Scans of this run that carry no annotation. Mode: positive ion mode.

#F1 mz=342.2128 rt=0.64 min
89.060:14 117.091:6 135.102:100 342.213:18

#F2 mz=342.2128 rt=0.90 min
81.188:3 82.143:3 89.060:14 93.755:3 100.367:3 114.501:3 135.102:100 137.474:4 152.264:3 310.522:3 342.212:21

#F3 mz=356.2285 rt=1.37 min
117.091:22 131.107:9 149.117:100 356.228:16

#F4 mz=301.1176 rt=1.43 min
133.065:7 151.048:10 152.032:19 155.047:3 258.326:2 283.106:16 301.119:100

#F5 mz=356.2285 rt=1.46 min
117.091:14 131.107:19 149.117:100 356.229:13

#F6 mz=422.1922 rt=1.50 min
107.049:100 108.053:37 109.055:12

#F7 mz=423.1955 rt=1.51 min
107.049:100 108.053:76 109.055:15 110.057:4

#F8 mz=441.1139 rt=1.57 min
130.050:10 133.065:22 208.061:11 219.018:8 237.029:6 304.722:5 308.890:5 441.117:100

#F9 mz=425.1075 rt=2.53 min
241.072:2 263.125:4 281.064:4 363.107:90 381.117:15 425.107:100

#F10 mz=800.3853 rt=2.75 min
149.877:6 275.950:6 351.143:14 455.996:6 499.307:29 683.339:42 756.402:8 800.381:100

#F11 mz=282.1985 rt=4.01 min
91.054:53 190.136:22 282.198:100

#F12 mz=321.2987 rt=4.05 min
91.054:23 92.058:16 155.931:1 212.238:1 213.241:3 221.214:1 228.233:7 229.236:12 234.129:1 242.774:1 309.288:1 321.298:100

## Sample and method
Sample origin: Cucumis melo
Acquired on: Q Exactive
Preparation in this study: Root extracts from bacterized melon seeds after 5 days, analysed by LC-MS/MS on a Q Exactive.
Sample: material: seed root; setting: root position: extremo; time: 5 days; treatment: uninoculated control
Title: Bacterized roots 3
